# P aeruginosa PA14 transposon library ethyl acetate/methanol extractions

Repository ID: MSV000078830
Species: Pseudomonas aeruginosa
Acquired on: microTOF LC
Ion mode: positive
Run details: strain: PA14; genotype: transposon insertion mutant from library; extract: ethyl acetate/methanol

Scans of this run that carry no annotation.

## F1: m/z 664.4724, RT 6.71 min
       m/z  abundance
---------------------
  495.2596        100
  288.2004         78
  177.1140         64
  102.0705         51
  586.1464         51
  551.3375         50
  480.3058         49
   95.0481         47
  383.1341         46
  221.1402         45
  331.1630         44
  151.1490         41
  286.1698         41
  133.0950         40
  377.2556         40
  518.7911         40
  125.1310         38
  629.8623         38

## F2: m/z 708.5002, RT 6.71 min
       m/z  abundance
---------------------
  166.0922        100
   89.0597         41
  537.4071         39
  184.0751         34
  388.3919         31
  513.3901         30
  123.1214         28
  410.2979         26
  133.0908         25
  265.1670         25
  296.1755         23
  515.2838         23
  664.4319         23
  298.2193         22
  316.2401         22
  221.1428         21
  495.2552         21
  507.2596         21

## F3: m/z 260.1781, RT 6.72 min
       m/z  abundance
---------------------
  175.0639        100
  147.0708         22
  258.1540         19
  189.0793         19
  176.0733         19
  188.0705         18
  146.0648         17
  186.0807         12
  202.1117          9
  160.0850          8
  174.0544          8
  229.0413          8
  173.0887          7
  159.0705          7
  134.0542          6

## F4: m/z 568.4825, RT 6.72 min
       m/z  abundance
---------------------
  368.3508        100
  311.2968         36
  369.3503         30
  275.1104         14
  102.0939          9
  123.1174          8
  291.1185          7
  394.3806          7
   83.0849          6
  284.1935          6
  288.1896          6
  525.2979          5
  538.7378          5
  157.0991          5
  511.2602          5
  293.1294          5
  277.1630          4
   81.0698          4

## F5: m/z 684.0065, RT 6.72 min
       m/z  abundance
---------------------
  166.0906        100
   89.0547         36
  133.0908         31
  496.2487         31
   85.1013         28
  377.2185         28
  158.9580         24
  320.1148         22
  559.3621         22
  285.1679         21
  421.2480         21
  495.2642         21
  165.0912         21
  118.0959         20
  144.0717         20
  439.2065         20
  270.1933         19
  507.2563         19

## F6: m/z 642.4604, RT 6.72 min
       m/z  abundance
---------------------
  286.1805        100
  133.0892         90
  419.2286         69
  144.0793         66
  289.1643         64
  333.2473         60
  102.0705         58
  345.2804         56
  592.8782         55
  611.3328         53
  283.1801         48
  248.1372         47
  342.1017         47
  612.3260         47
   87.0467         45
  331.1678         44
  454.2132         44
  219.1662         42

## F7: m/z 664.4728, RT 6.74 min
       m/z  abundance
---------------------
  133.0886        100
  144.0815         78
  495.2605         68
  177.1166         50
  383.1388         49
  439.1929         46
  166.0918         40
  620.9199         40
  283.1800         39
  232.1286         35
   88.0545         34
  134.0910         34
  193.1872         34
  348.1047         34
  499.3628         34
  660.8666         34
  421.2364         33
  286.1848         32

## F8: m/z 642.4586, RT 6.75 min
       m/z  abundance
---------------------
  283.2685        100
  177.1102         95
  333.1828         82
  143.0635         70
  545.3707         67
  260.1569         63
  200.1230         62
   89.0561         60
  134.0910         60
  375.2031         60
  435.2213         58
  261.1241         57
  595.5814         57
  144.0702         55
  127.1567         53
  196.1396         53
  287.1774         53
  546.1003         53

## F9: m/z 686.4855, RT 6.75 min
       m/z  abundance
---------------------
  166.0877        100
  331.1908         97
  657.3882         92
  145.0832         90
  255.1743         87
   99.1235         80
  100.1223         80
  219.1661         80
  642.4332         80
  177.1093         67
  341.3357         62
  422.2485         62
  443.4106         62
  470.3974         62
  347.1778         60
  471.3656         58
  144.0793         52
  277.1841         52

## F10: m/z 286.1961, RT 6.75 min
       m/z  abundance
---------------------
  186.0559        100
  175.0646         71
  188.0745         35
  187.0598         27
  147.0682         26
  146.0611         20
  176.0708         17
  159.0723         13
  198.0904         12
  200.0759         12
  202.0853         11
   67.0446          9
  174.0543          8
  214.0910          8
  131.0748          7
   89.0380          7
  258.1867          6
  158.0672          6

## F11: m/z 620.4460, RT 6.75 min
       m/z  abundance
---------------------
  210.1180        100
  347.1684        100
  188.1006         58
  177.1178         57
  133.0859         49
   69.0741         48
  166.0918         48
  144.0716         44
  542.1752         42
  553.2582         40
  617.4658         40
  245.1341         39
  377.2183         39
  486.3769         35
  286.1696         34
  292.1742         34
  116.0202         33
   89.0621         31

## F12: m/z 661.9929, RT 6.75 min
       m/z  abundance
---------------------
  144.0793        100
  166.0966         56
  188.1006         50
  375.1889         43
  377.2088         38
  551.3440         31
  544.3739         29
  177.1116         28
  316.1243         24
  609.3956         24
  620.9359         24
  378.2216         22
  607.3676         21
  200.1861         20
   83.0849         20
  327.2010         20
   89.0621         19
  557.4490         19

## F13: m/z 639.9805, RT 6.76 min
       m/z  abundance
---------------------
  177.1144        100
  144.0764         78
  377.2159         49
  455.3333         46
   89.0594         36
  435.2213         35
   90.0734         34
  181.0865         34
  333.1992         34
  188.1129         32
  421.2510         32
  479.2445         32
  107.0691         28
  375.2155         28
  260.1774         26
  384.3450         26
  514.3724         26
  574.4005         26

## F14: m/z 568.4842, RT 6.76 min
       m/z  abundance
---------------------
  368.3557        100
  311.2960         58
  369.3603         44
  286.1783         30
  102.0916         21
  312.2974         18
  511.2661         16
  363.2717         13
  307.1992         12
  157.1018         11
  364.2694         11
  566.3984         10
  314.3024          9
  327.1088          9
  111.1231          8
  263.1054          8
  383.1823          8
  236.1174          8

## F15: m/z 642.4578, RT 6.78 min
       m/z  abundance
---------------------
  377.2127        100
  221.1399         84
  144.0812         77
   89.0602         67
  599.4509         52
  133.0816         51
  529.7943         48
  639.3582         48
  131.0819         46
  333.1771         46
  471.3235         46
  166.0934         45
  501.3725         44
  421.2401         42
  288.2000         41
  525.2938         40
  309.1928         39
  413.3369         39

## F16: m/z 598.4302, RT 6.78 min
       m/z  abundance
---------------------
  596.2883        100
   89.0620         26
  144.0834         26
  133.0863         20
  333.2001         14
  166.0944         13
  510.3321         13
  141.1638         13
  286.1909         13
  287.0865         13
  131.0673         12
  175.0562         12
  221.1329         12
  315.1954         12
  275.1184         12
  498.3061         12
  134.0909         12
  421.2225         11

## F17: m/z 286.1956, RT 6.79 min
       m/z  abundance
---------------------
  186.0560        100
  175.0648         74
  147.0705         17
  188.0724         13
  146.0597         13
  158.0590         13
  187.0606         12
  202.0884         11
  200.0686         10
  174.0608          8
  189.0679          6
  268.1642          6
  177.0605          6
  246.1328          6
  175.1405          5
  201.0782          5
  170.0578          5
  214.0907          5

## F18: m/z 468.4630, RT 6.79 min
       m/z  abundance
---------------------
  368.3514        100
  311.2984         72
  172.1167         24
  369.3579         20
  329.3255         17
  312.2987         15
  328.3252         15
  412.3785         14
   85.0718          8
  135.1187          6
  139.1115          6
  301.7071          6
  409.2263          6
  354.3396          5
  296.1311          5
  102.0876          5
   88.0783          5
  160.1170          4

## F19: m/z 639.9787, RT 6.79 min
       m/z  abundance
---------------------
  133.0844        100
  311.2810         65
  340.3351         65
  144.0791         62
  598.9765         60
  283.2654         56
  421.3055         55
  513.3748         55
  310.2585         53
  377.2271         53
  458.3104         53
  636.4529         53
  338.0343         51
  567.3033         51
  199.0939         49
  265.1665         49
  243.1221         45
  298.1967         45

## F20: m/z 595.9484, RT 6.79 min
       m/z  abundance
---------------------
  377.2080        100
  166.0916         84
  142.0892         58
  144.0867         57
  315.3538         55
  515.3490         55
  543.3922         52
  497.2564         49
   89.0620         47
  165.1647         47
  296.1640         47
  569.3395         42
  397.3864         39
  553.1527         39
  435.2209         38
  117.0935         36
  455.3406         36
  188.1091         35

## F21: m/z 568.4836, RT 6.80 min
       m/z  abundance
---------------------
  368.3537        100
  369.3589         36
  311.3002         27
  363.2642         13
  534.0868          9
  443.3162          9
  123.1172          8
  394.3728          7
  128.1215          7
  215.1459          6
  485.2767          6
  244.1767          6
  221.1329          5
  137.1340          5
  297.1960          5
  282.2044          5
  471.3512          4
  147.1169          4

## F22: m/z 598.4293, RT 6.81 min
       m/z  abundance
---------------------
  596.2924        100
  144.0793         40
  157.0911         15
   87.0435         15
  379.2264         13
   85.1013         13
  166.0918         13
  375.1909         12
  542.0714         12
  396.3584         11
  398.7477         11
  463.2914         11
  471.3242         11
  481.2700         11
   89.0621         10
  499.3486         10
  569.3402          9
  483.3557          9

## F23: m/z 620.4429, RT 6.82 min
       m/z  abundance
---------------------
  243.1225        100
  489.2027         83
  576.8933         83
  321.1761         80
  537.3182         75
  220.1864         60
  617.9377         60
  144.0793         55
  177.1201         53
  611.3168         48

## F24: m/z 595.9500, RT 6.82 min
       m/z  abundance
---------------------
  144.0793        100
  102.0640         37
  529.2816         27
  422.3402         25
  554.3448         25
  333.2006         22
  375.1909         22
  323.2928         20
  499.3629         19
  243.1225         17
  421.2353         16
  371.1523         16
  567.3800         16

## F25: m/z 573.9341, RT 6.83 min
       m/z  abundance
---------------------
  221.1332        100
  144.0793         52
  481.2560         52
  299.0453         51
  177.1116         48
  526.2944         43
  369.3555         42
  446.1933         39
  207.1353         38
  368.3456         38
  242.9834         36
  347.1778         35
  415.4394         35
  525.2859         35
  570.4814         35
  535.3992         32
  571.3190         32
  311.1240         30

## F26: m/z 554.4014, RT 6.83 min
       m/z  abundance
---------------------
   89.0621        100
  117.0936         94
  311.3039         94
  305.1494         82
  551.3888         79
  357.1894         76
  550.6002         76
  272.1665         73
  379.2141         67
  497.3282         67
  514.4592         67
  486.8512         64
  229.1666         61
  327.3048         61
  421.2275         61
  552.3143         58
  551.6294         48

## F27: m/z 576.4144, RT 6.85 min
       m/z  abundance
---------------------
  177.1173        100
  144.0867         95
  124.0781         93
  419.4117         83
  429.1400         81
  133.0893         79
  531.1902         76
   89.0622         71
  178.1227         71
  413.2990         71
  441.2664         71
   73.0659         69
   85.1014         69
  166.0838         69
  347.1544         69
  507.3859         69
  211.0340         67
  243.1227         67

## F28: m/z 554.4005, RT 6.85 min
       m/z  abundance
---------------------
  551.6300        100
  175.0482         56
  144.0718         49
  222.1488         45
  273.1772         43
  552.6445         42
  195.0612         36
  449.3364         36
  551.4218         36
  393.2055         35
  413.2860         34
  552.4122         34
  549.5621         32
  549.8311         32
  174.0713         31
  274.1789         31
  505.4925         31
  180.1530         30

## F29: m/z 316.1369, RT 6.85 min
       m/z  abundance
---------------------
  260.0609        100
  154.0166         33
  261.0600         27
  314.2134         22
  262.0563         20
  197.0880         19
  123.0790         14
  174.0545         13
  146.0605         12
  175.0629         11
  156.0163         10
  126.0096         10
  300.2224          9
  188.0698          9
  300.0987          9
   79.0568          8
  147.0777          8
  217.0347          7

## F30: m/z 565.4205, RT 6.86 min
       m/z  abundance
---------------------
  368.3535        100
  311.2944         37
  377.2146         23
  102.0954         15
  369.3572         10
  552.4797         10
  562.5025         10
  179.1023          9
  276.1985          9
  328.3173          9
  349.1763          9
  157.0753          9
  441.3199          9
  347.1663          8
  149.1342          8
  177.1125          8
  221.1430          8
  419.2289          8

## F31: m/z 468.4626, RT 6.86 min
       m/z  abundance
---------------------
  368.3492        100
  311.2962         69
  369.3607         25
  102.0946         17
  172.1175         16
  312.2948         13
  328.3260         10
  425.2855          8
  146.1063          8
  457.1660          7
  373.2431          6
  408.2995          6
  412.3528          6
  354.3285          6
   95.0854          6
  374.3029          6
   88.0785          5
  133.1040          5

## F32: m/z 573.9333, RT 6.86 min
       m/z  abundance
---------------------
  286.1830        100
  333.1777         69
  570.4622         65
  451.8530         56
   89.0562         55
  329.1413         55
  209.1309         49
  375.1971         46
  144.0794         44
  312.3059         44
   97.1018         42
  368.1503         41
  172.0840         39
  311.2930         39
  331.1680         39
  156.1819         37
  204.1194         35
  389.1337         35

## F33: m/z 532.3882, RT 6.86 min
       m/z  abundance
---------------------
  144.0794        100
  111.1233         80
  130.1488         80
  387.4005         77
  303.2154         70
  261.1245         68
  289.2404         68
  217.1330         66
   89.0622         64
  489.2878         64
  281.2957         61
  263.2919         59
  347.2614         59
  191.1464         57
  276.2408         57
  529.3878         57
  413.2860         55
  189.1075         50

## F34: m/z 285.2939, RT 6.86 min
       m/z  abundance
---------------------
  186.0572        100
  175.0672         48
  187.0609         39
  188.0724         31
  202.0862         28
  147.0680         26
  200.0672         24
  159.0690         18
  174.0517         14
  146.0677         11
  158.0634         10
  176.0700          9
  103.0776          8
  197.0872          8
  244.1275          8
  132.0399          7
  119.0885          6
  162.0589          6

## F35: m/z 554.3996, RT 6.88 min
       m/z  abundance
---------------------
  141.1642        100
  552.3752        100
  511.0247         95
  525.3011         93
  156.0704         90
  138.1363         88
  229.1572         85
  315.2414         85
  286.1700         83
  133.0967         76
  383.3340         76
  551.3726         76
  191.1817         71
  199.1326         71
  330.1828         71
  529.3555         68
  255.2357         61
  296.3183         61

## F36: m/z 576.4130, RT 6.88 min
       m/z  abundance
---------------------
  135.1191        100
  195.0612         95
  176.0700         87
   89.0591         85
  265.1568         85
   93.0701         77
  377.2188         74
  543.2747         72
  243.2363         67
  475.4851         64
  482.2638         64
  569.3256         64
  574.2791         64
  175.0650         54
  383.7085         54
  387.3880         54
  424.2290         54
  237.1865         51

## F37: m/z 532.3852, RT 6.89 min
       m/z  abundance
---------------------
  493.3142        100
  471.3385         86
  221.1335         74
  144.0794         67
  287.1520         67
  529.4260         61
  155.0925         59
  215.0903         59
  243.1327         59
  359.3614         53
  377.2188         53
  245.1245         51
  249.1626         49
  297.2517         45
  189.1951         43
  320.1834         41
  361.3941         41
  133.0820         39

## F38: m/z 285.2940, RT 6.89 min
       m/z  abundance
---------------------
  186.0568        100
  175.0640         63
  187.0569         20
  200.0757         15
  202.0945         15
  146.0629         13
  240.1380         12
  188.0746         11
  116.0615         10
  227.1259         10
  147.0644         10
  174.0545         10
  159.0706          9
  162.0475          9
  176.0785          9
  214.0851          9
  130.0408          8
  231.2170          7

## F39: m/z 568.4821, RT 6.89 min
       m/z  abundance
---------------------
  368.3563        100
  311.2963         30
  369.3592         14
  394.3638         11
  312.2995          9
  285.2833          7
  286.1766          6
  123.1198          5
   95.0854          5
  328.3237          5
  173.1559          5
  174.8627          5
  284.1787          5
  221.1145          5
  370.6985          4
  565.4390          4
  102.0983          4
  380.1335          4

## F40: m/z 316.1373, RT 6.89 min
       m/z  abundance
---------------------
  314.2156        100
  175.0670         45
  260.0638         32
  146.0677         17
  105.0476         17
  107.0494         16
  155.0211         13
  132.0399         12
  163.1236         12
  301.2430         12
  156.0226         11
  161.1271         11
  162.0751         11
  186.0628         11
  188.0707         11
  176.0954         10
  225.0462          9
  268.2796          9

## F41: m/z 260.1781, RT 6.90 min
       m/z  abundance
---------------------
  175.0632        100
  146.0668         31
  219.9881         22
  203.0950         17
  214.1192         17
  258.1515         15
  176.0616         14
  172.0757         14
  118.0683         13
  160.0690         13
  186.0730         13
  188.0659         12
  158.0674         11
  147.0632         11

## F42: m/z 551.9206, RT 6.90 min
       m/z  abundance
---------------------
  549.3978        100
  199.1326         98
  260.1778         77
  252.1394         73
  251.1889         71
   79.0568         67
  313.1851         65
  534.4343         63
  536.5065         63
  258.2280         60
  311.2899         60
  381.2940         60
  290.2928         58
  314.1672         58
  177.1133         56
  272.1878         56
  379.2765         56
  283.2661         54

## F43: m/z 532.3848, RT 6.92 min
       m/z  abundance
---------------------
  510.8952        100
   95.0854         91
  522.0195         83
  164.1509         79
  229.1476         74
  133.0967         72
  245.1345         70
  530.4133         70
  161.1353         68
  153.1302         66
  376.2786         66
  422.2360         57
  127.0851         55
  201.0621         55
  361.1994         55
  419.2159         53
   83.0908         51
  269.1364         51

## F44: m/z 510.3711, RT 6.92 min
       m/z  abundance
---------------------
  149.1264        100
  172.1175        100
  507.3771         89
  176.1208         82
  281.2316         71
  437.2455         71
  508.3111         71
  371.1650         68
  179.1876         66
  464.5412         66
  190.0729         63
  482.2639         63
  508.5783         61
  203.1916         58
  425.3194         58
  507.2711         58
  177.1204         55
  227.1067         53

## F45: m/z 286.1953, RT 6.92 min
       m/z  abundance
---------------------
  175.0632        100
  186.0564         65
  188.0734         30
  146.0629         16
  159.0647         13
  176.0736         10
  201.0794          9
  202.0933          8
  238.7499          8
  147.0726          7
  174.0581          7
  200.0827          7
  187.0600          6
  105.0280          6
  214.0820          6
  132.0473          6
  162.0752          5
  172.0803          5

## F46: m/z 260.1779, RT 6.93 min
       m/z  abundance
---------------------
  175.0634        100
  146.0594         43
  258.1478         36
  188.0730         23
  174.0617         20
  201.0711         16
  186.0587         15
  187.1318         14
  187.0620         14
  172.0840         13
  134.0543         12
  147.0808         11
  162.0589         10
  175.1325         10
  130.0699          9
  189.0812          9
  182.0659          8
  120.0783          7

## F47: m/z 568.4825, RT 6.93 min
       m/z  abundance
---------------------
  368.3532        100
  311.2949         71
  394.3675         21
  123.1195         16
  369.3550         13
  102.0947         10
  286.1782         10
  566.3586          8
  212.0538          6
  242.1796          6
  521.1024          6
  222.1013          5
  223.1094          5
  312.3021          5
  128.1146          5
  163.1480          5
  288.2064          5
  162.0752          4

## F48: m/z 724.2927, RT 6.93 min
       m/z  abundance
---------------------
  683.2355        100
  685.2340         37
  684.2404         28
  667.1981         14
  686.2382         11
  721.3517         10
  668.1931         10
  628.1684         10
  722.3725          8
  627.1743          8
  415.1112          8
  359.0478          8
  669.1999          6
  377.0663          6
  685.4444          6
  399.0857          5
  433.1169          5
  566.9861          4

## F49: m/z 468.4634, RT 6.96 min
       m/z  abundance
---------------------
  368.3548        100
  311.2964         74
  328.3219         40
  102.0888         21
  369.3566         17
  329.3209         15
  312.2910         12
  273.1244          9
  198.9706          8
  466.3345          8
   97.0971          7
  190.0903          7
  229.1088          7
   85.0660          6
  107.0889          5
  184.1789          5
  187.1229          5
  428.2951          5

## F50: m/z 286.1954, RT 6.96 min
       m/z  abundance
---------------------
  175.0637        100
  186.0578         51
  188.0685         47
  202.0854         28
  146.0600         20
  147.0813         16
  187.0555         16
  189.0742         12
  244.1374         12
  224.1195          9
  241.1489          9
  284.3075          9
  229.1088          8
  159.0786          8
  177.0693          8
  200.0744          7
  134.0616          7
  144.0488          7

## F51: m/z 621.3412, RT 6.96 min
       m/z  abundance
---------------------
  223.0526        100
  509.1831         96
  279.1165         66
  271.2102         57
  510.1870         43
  215.1444         32
  453.1226         32
  213.1660         15
  454.1335         15
  243.1766         14
  297.1254         14
  224.0502         13
  335.1700         13
  175.0143         13
  241.0665         11
  339.1609         11
  211.0505         11
  566.2411         10

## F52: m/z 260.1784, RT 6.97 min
       m/z  abundance
---------------------
  175.0619        100
  159.0664         25
  258.1507         23
  147.0708         17
  176.0708         15
  162.0426          9
  172.0756          9
  186.0556          9
  247.1743          8
  121.0369          8
  160.0689          7
  216.1009          7
  130.0843          7
  200.0771          6
  175.1893          5

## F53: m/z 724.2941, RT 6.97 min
       m/z  abundance
---------------------
  683.2358        100
  685.2302         42
  684.2346         36
  686.2348         25
  667.2074         19
  415.1094         17
  669.2015         17
  668.2015         12
  433.1100         12
  685.4411         11
  359.0482         10
  611.1281         10
  263.0880          9
  722.3591          9
  312.7498          8
  417.0911          8
  435.1050          8
  416.1086          7

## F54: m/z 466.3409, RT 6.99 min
       m/z  abundance
---------------------
  368.3528        100
  311.2958         56
  328.3221         15
  412.3791         10
  369.3680          8
  229.1859          6
  421.1491          5
  102.0925          5
  394.3687          5
  463.3051          4
   74.0991          4
  466.3398          4
  385.2578          4
  427.2929          4
  378.7798          4
  423.2839          4
  312.3002          3

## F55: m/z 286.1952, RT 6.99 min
       m/z  abundance
---------------------
  186.0546        100
  175.0625         66
  188.0708         35
  201.0816         19
  146.0566         15
  187.0582         14
  200.0728         13
  147.0675         12
  174.0524         10
  189.0779          9
  198.0994          7
  202.0877          7
  176.0679          6
  160.0731          5
  177.0607          5
  272.2086          5
  158.0620          4
  180.0758          4

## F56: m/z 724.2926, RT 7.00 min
       m/z  abundance
---------------------
  683.2329        100
  685.2314         42
  684.2393         40
  667.2065         16
  415.1049         11
  359.0492          9
  669.2056          9
  226.9514          7
  449.1062          6
  668.1957          6
  627.1774          6
  549.2179          5
  433.1268          5
  279.1082          4
  261.1654          4
  381.0590          4
  333.0381          4
  417.1039          4

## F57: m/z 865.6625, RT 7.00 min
       m/z  abundance
---------------------
  490.4723        100
  357.3339         94
  727.4838         94
  242.1098         88
  288.1895         82
  272.1665         79
  628.0877         76
  217.0200         74
  473.0832         74
  418.3545         71
  413.2597         68
  526.3821         68
  528.4461         68
  553.4683         68
  389.1961         65
  862.7116         65
   90.0634         62
  222.1391         62

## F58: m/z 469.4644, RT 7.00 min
       m/z  abundance
---------------------
  368.3539        100
  311.2980         62
  369.3524         38
  328.3231         26
  312.2975          8
  370.3624          8
  329.3302          8
   85.0660          7
  172.1137          7
  102.0962          6
  184.1701          6
  313.3028          6
  384.2076          5
  467.3396          5
   84.0856          4
  116.0545          3
  230.0552          3
  386.1967          3

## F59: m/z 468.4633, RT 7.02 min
       m/z  abundance
---------------------
  368.3528        100
  311.2940         63
  328.3175         24
  369.3522         21
  312.2993         13
  329.3153          8
  102.0919          7
  172.1155          7
  394.7738          6
  369.6557          5
  184.1701          5
  314.2347          5
  290.8575          5
   71.0855          4
  368.9330          4
  450.3498          4
   95.0853          4
  123.1213          4

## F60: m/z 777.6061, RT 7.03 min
       m/z  abundance
---------------------
  288.1924        100
  219.1643         34
  286.1757         31
  773.5862         26
  439.3002         25
  301.1874         24
  220.1861         21
  425.3452         18
  309.1932         18
  456.3346         18
  498.3237         17
  444.3373         17
  509.3542         17
  303.1818         16
  442.3644         16
  603.4940         16
  440.3469         15
  159.1267         15
